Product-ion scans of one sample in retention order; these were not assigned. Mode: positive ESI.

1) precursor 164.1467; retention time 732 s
91.0551:16.1  120.0796:15.1  121.0795:10.6  134.0968:88.5  135.1040:100.0  136.1081:44.9  148.1142:22.0  149.1185:41.5  150.1220:12.2  152.1245:11.2

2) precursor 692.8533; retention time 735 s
158.9614:37.5  200.9467:16.2  216.9227:19.0  218.9167:18.3  226.9521:100.0  227.9596:12.1  336.9359:16.7  352.9013:27.8  362.9305:28.8  423.9992:12.6

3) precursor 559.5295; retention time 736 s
149.0206:24.3  158.9628:57.1  162.9416:23.5  173.0787:22.0  226.9506:100.0  230.9374:25.8  267.1183:29.8  277.1809:22.8  301.2228:21.6  362.9188:22.8

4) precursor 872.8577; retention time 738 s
226.9499:100.0  227.9551:15.2  362.9252:25.4  430.9186:33.5  498.9037:13.7  560.5273:15.4  573.1739:15.0  634.8639:17.0  770.8506:17.7  838.8444:16.4

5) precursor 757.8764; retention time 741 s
151.1264:16.9  226.9501:100.0  270.9854:35.5  294.0966:18.6  362.9256:26.6  420.8759:25.4  430.9163:38.8  472.9061:31.1  488.8708:19.5  498.9012:24.6

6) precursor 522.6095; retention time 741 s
132.9868:44.4  138.1308:60.0  140.9614:44.4  200.9508:55.7  226.9519:100.0  265.9538:44.4  270.3403:50.4  277.1001:42.6  463.2610:47.8  519.7361:49.6

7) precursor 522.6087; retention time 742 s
122.9474:61.0  158.9648:56.8  158.9891:60.0  200.9456:100.0  226.9580:61.0  298.9215:74.7  374.9771:65.3  385.1930:53.7  478.3526:71.6  489.7941:62.1

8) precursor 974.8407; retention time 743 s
158.9612:17.0  226.9517:91.2  294.9393:18.1  362.9226:31.1  430.9124:84.0  498.9013:61.9  566.8858:100.0  567.8831:13.4  634.8828:35.1  702.8575:21.3

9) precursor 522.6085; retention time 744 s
200.9499:55.2  226.9506:100.0  230.9234:49.0  249.1588:45.9  252.9618:62.5  294.1376:62.5  298.9218:58.4  321.1995:63.6  349.1545:50.0  475.2893:54.2

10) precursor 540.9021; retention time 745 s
135.0041:17.6  158.9642:24.1  174.9499:11.7  200.9519:100.0  203.1058:11.5  221.9723:11.9  311.9367:12.1  336.9249:15.0  362.2277:12.4  458.3058:14.5

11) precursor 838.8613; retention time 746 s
158.9662:9.2  226.9512:91.4  294.9418:16.4  362.9256:55.4  363.9343:9.2  430.9166:100.0  431.9215:6.7  498.9032:32.3  566.8843:16.0  634.8846:9.2

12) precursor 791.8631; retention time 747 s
216.9223:14.1  226.9510:100.0  362.9248:26.0  381.9201:12.8  406.9809:15.0  430.9124:19.2  540.8734:17.2  566.8857:29.7  676.8527:13.4  676.8942:15.6

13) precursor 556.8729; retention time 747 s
128.9286:20.6  149.0153:20.6  158.9606:49.9  208.9535:18.5  216.9246:26.3  219.0585:15.8  226.9531:100.0  243.9531:16.7  281.0003:18.2  343.2084:18.5

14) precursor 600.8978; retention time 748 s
158.9636:16.4  226.9511:100.0  294.9357:21.2  362.9242:39.8  430.9148:39.2  431.9116:7.3  461.3667:7.1  498.9051:8.5  498.9322:8.6  566.8933:18.8

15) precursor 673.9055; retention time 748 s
158.9669:16.1  200.9512:41.8  226.9527:100.0  228.9564:14.9  242.9288:15.9  263.1577:16.9  265.9667:51.4  336.9283:35.2  352.9329:14.4  430.9156:29.1

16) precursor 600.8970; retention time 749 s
158.9641:20.7  226.9509:100.0  231.1028:6.5  263.1224:11.4  328.8972:9.5  362.9292:21.5  430.9129:39.5  463.1643:6.6  498.9080:16.8  566.8815:9.9

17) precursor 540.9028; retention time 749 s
129.9879:28.0  140.9548:19.3  158.9627:31.2  197.9771:21.5  200.9522:100.0  201.9593:25.1  225.9581:23.5  226.9463:30.5  242.9208:19.6  265.9623:19.3

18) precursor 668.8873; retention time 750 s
158.9636:68.3  226.9523:100.0  227.9513:20.3  294.9371:38.8  362.9283:71.8  430.9157:84.8  498.9027:20.1  499.8976:16.5  566.9002:39.1  634.8840:38.3

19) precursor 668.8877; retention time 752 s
158.9635:17.0  226.9525:100.0  294.9475:10.1  362.9295:47.8  430.9177:63.3  431.9042:11.6  498.9029:29.8  566.8903:24.3  634.8848:12.1  666.5684:9.8

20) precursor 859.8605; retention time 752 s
158.9647:22.1  226.9515:100.0  237.1602:17.2  362.9351:23.2  401.9354:17.0  430.9088:39.4  469.9246:15.9  566.9072:21.6  608.8727:16.7  856.6941:24.0

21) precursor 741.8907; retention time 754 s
200.9575:29.5  226.9532:100.0  265.9670:69.8  269.9725:19.4  336.9269:58.2  362.9296:27.1  404.9339:24.0  430.9222:29.2  469.9216:19.4  472.9002:31.4

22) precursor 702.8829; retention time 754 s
158.9510:11.1  226.9335:100.0  227.9353:6.0  228.9353:2.6  294.9142:15.6  362.8952:35.6  363.9012:6.4  430.8801:16.9  431.8827:3.3  566.8480:3.6

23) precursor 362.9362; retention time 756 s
90.9536:18.3  121.0304:12.7  158.9225:100.0  160.9240:15.6  226.8918:37.0  229.9961:14.2  230.9955:12.0  232.0056:12.3  325.2885:12.3  361.1014:12.5

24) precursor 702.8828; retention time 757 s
226.8783:88.2  294.8462:22.4  362.8086:61.4  363.8148:8.2  364.8105:8.9  430.7749:100.0  431.7785:8.1  498.7425:26.2  566.7083:13.1  634.6724:8.9

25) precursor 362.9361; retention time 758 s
90.9450:11.3  122.9408:11.9  158.9119:100.0  159.9128:9.2  226.8723:23.2  229.9884:19.0  231.9858:17.3  239.9872:9.6  249.1095:8.6  302.0602:9.4

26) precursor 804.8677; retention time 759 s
158.9195:31.2  226.8860:100.0  294.8480:18.8  362.8203:73.0  430.7936:67.2  498.7738:17.6  566.7345:15.2  702.6588:24.2  702.6910:17.6  770.6342:16.0

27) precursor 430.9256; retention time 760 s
90.9530:12.1  158.9245:100.0  158.9612:5.3  179.0260:3.8  199.9348:4.2  226.8937:40.4  227.9001:4.3  311.2105:3.7  319.0633:4.0  325.0664:3.5

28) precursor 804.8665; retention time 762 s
158.9295:47.7  226.9040:100.0  294.8825:21.0  362.8528:63.5  430.8264:25.3  498.8085:15.3  566.7774:23.3  634.7518:16.0  702.7315:19.2  770.6937:30.6

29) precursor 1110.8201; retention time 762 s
226.9059:69.0  362.8593:45.0  430.8259:52.9  498.8057:19.0  566.7689:43.7  567.7691:19.0  634.7504:41.3  702.7244:100.0  770.6959:79.9  771.7014:29.1

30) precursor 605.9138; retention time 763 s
158.9349:48.4  200.9190:100.0  201.9226:17.7  226.9118:54.2  242.8881:15.7  243.9095:17.4  265.9178:48.1  336.8756:24.5  336.8813:18.5  439.1277:19.4

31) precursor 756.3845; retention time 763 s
198.9475:33.0  226.9131:100.0  294.8902:45.8  352.8508:29.7  362.8654:50.5  404.8807:36.8  430.8475:64.2  486.9615:32.1  566.8344:27.4  744.7101:37.3

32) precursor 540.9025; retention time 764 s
129.9645:22.7  158.9333:29.9  160.9415:13.2  200.9176:100.0  226.9129:15.3  265.9155:28.1  336.8690:52.7  338.8959:13.7  401.8791:14.8  472.8501:14.4

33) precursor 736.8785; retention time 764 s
158.9446:20.1  226.9217:100.0  362.8811:41.6  381.2472:14.3  430.8627:29.2  498.8293:19.1  566.8171:19.4  634.8017:19.1  702.7836:12.4  703.7717:12.0

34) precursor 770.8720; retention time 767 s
158.9560:8.3  226.9424:100.0  227.9472:8.3  294.9248:7.2  362.9106:52.7  363.9134:5.6  430.8967:41.6  498.8828:4.4  566.8620:5.7  634.8502:4.1

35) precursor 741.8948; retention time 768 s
158.9550:26.0  197.9593:24.3  200.9446:29.4  226.9424:100.0  265.9495:39.0  336.9116:31.3  362.8985:23.4  401.9161:26.0  404.9011:25.3  430.8949:30.4

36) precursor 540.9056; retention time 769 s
129.9855:34.3  135.0067:16.6  158.9619:15.7  173.0746:18.0  200.9505:100.0  226.9524:28.4  242.9270:18.3  265.9658:18.9  270.9680:26.9  539.3441:17.7

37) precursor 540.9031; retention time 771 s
129.9858:19.2  132.9893:19.5  158.9723:28.1  197.9807:20.4  200.9573:100.0  226.9590:69.0  257.0647:16.9  270.9857:19.8  282.3294:16.9  375.3304:18.2

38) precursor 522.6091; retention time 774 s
158.9884:55.3  200.9820:66.6  208.9283:39.8  226.9873:100.0  253.0042:48.0  298.9481:43.9  323.7591:45.5  336.9591:39.0  343.1878:42.3  362.9816:46.3

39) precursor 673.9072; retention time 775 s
130.0067:17.2  158.9891:19.5  200.9836:35.7  226.9859:72.9  266.0029:100.0  267.0099:17.5  295.0002:18.7  336.9808:48.6  337.9902:16.5  404.9710:25.6

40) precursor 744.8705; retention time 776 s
158.9971:38.4  226.9954:67.3  362.9924:44.0  402.0171:50.4  404.9919:52.6  430.9950:49.2  470.0140:75.2  472.9941:100.0  475.0355:50.0  540.9913:74.1

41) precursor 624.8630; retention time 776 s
158.9933:20.1  165.1196:14.7  200.9921:24.0  216.9661:30.2  226.9943:100.0  228.0021:22.5  266.0258:18.6  285.0487:17.2  472.9866:15.7  473.0146:13.5

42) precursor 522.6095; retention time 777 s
101.0841:25.9  135.0373:20.7  159.0007:78.5  179.1047:27.1  195.1521:20.3  200.9982:35.5  227.0064:100.0  263.1845:21.5  289.9865:20.3  345.2511:22.7

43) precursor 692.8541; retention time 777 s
159.0025:30.0  201.0015:28.5  216.9727:41.1  227.0061:100.0  285.9906:18.3  337.0001:27.0  363.0153:19.5  406.0022:18.9  541.0483:22.8  691.2986:22.2

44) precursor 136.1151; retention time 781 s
93.0918:8.3  103.0872:7.2  105.0966:6.4  106.1027:30.0  107.1080:10.1  117.0999:6.7  120.1235:58.6  121.1313:100.0  122.1364:27.4  134.1447:16.0

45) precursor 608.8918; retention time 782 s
159.0216:20.2  201.0246:100.0  202.0282:22.0  227.0311:49.2  266.0629:25.3  295.0413:20.0  299.2343:13.3  305.0923:13.5  337.0466:52.9  379.0402:13.3

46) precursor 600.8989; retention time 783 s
159.0279:16.2  227.0436:100.0  228.0440:5.1  295.0547:18.7  363.0743:31.2  365.0667:4.9  431.0902:48.0  432.0905:5.0  496.8703:4.6  567.1204:10.7

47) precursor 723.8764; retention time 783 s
135.0553:30.4  159.0248:44.0  227.0418:100.0  295.0503:28.7  363.0772:33.2  431.0844:30.1  473.0970:32.0  567.1100:22.6  567.1474:38.5  703.1576:47.4

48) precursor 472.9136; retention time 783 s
106.9931:55.3  135.0600:68.1  137.1128:52.1  159.0296:72.4  201.0345:100.0  227.0340:86.2  240.1279:75.5  243.0332:57.5  321.2520:71.3  342.0432:67.0

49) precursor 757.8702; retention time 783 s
201.0324:17.3  227.0447:100.0  363.0746:15.6  431.0865:44.4  473.0950:14.3  499.1077:32.5  625.1053:15.4  635.1510:13.0  677.1548:20.6  745.1549:13.4

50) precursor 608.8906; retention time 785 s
201.0414:79.1  227.0545:56.8  243.0326:22.9  266.0868:40.3  337.0785:100.0  338.0804:14.7  363.0897:29.4  405.0975:24.9  406.0985:16.9  431.1035:14.7

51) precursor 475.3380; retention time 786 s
133.1693:60.7  149.1369:51.2  159.0343:73.8  201.0499:100.0  227.0644:71.4  231.0521:51.2  243.0505:70.3  244.0695:52.4  473.5327:64.3  473.5719:63.1

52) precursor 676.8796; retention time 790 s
159.0286:20.8  201.0353:100.0  203.0406:8.4  227.0453:59.9  243.0222:11.6  337.0670:38.5  363.0777:13.0  405.0880:19.4  431.0942:20.8  447.0827:9.8

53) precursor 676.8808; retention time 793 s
158.9800:18.9  200.9744:100.0  201.9768:10.9  226.9739:46.2  271.0084:18.6  294.9713:10.1  336.9648:61.8  362.9677:11.7  378.9555:19.9  404.9577:16.7

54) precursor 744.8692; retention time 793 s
200.9747:100.0  226.9766:100.0  288.9497:41.3  294.9675:37.0  336.9620:95.7  362.9589:57.8  404.9547:91.7  405.9636:36.4  472.9506:34.9  635.9869:33.6

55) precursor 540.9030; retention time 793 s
158.9811:51.5  159.9838:9.2  200.9741:100.0  201.0172:9.8  226.9755:48.7  262.9435:9.8  288.9599:9.3  294.9649:9.3  310.9519:14.2  315.9803:10.9

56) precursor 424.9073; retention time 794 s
140.1752:12.4  158.9967:27.0  192.9846:13.6  220.9821:100.0  221.9834:12.2  223.9817:12.0  226.9987:12.6  238.9908:10.2  288.9835:23.4  350.9709:10.6

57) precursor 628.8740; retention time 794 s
158.9985:9.6  201.0019:7.2  220.9804:28.5  226.9974:22.4  288.9839:100.0  289.9922:10.5  290.9799:7.4  418.9733:8.3  424.9949:7.9  486.9802:7.2

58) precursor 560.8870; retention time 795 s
158.9965:19.0  174.9822:7.3  200.9963:7.0  220.9819:69.4  222.0052:8.1  227.0022:23.5  288.9847:100.0  290.9846:12.1  350.9718:7.4  418.9625:7.4

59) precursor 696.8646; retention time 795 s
158.9984:18.8  220.9813:14.1  226.9998:10.2  288.9838:100.0  289.9915:9.6  337.0001:6.7  343.0163:6.7  356.9850:14.7  424.9842:15.9  431.0041:8.2

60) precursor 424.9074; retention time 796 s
90.9859:19.5  170.9428:28.3  214.9395:28.6  220.9586:100.0  224.9623:16.0  232.9481:20.3  250.9638:20.8  261.0455:15.4  288.9604:28.6  309.3178:14.9

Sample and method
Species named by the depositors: Scleractinia
MS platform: maXis
Study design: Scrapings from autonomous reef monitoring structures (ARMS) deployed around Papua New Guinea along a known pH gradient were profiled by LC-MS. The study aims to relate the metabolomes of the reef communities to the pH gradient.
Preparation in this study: Scrapings from ARMS units extracted and analysed by LC-MS/MS on a Bruker maXis qTOF.
Material: ARMS unit scrapings
Method: maXis qTOF LC-MS
Setting: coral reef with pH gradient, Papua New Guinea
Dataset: Papua New Guinea pH gradient ARMS
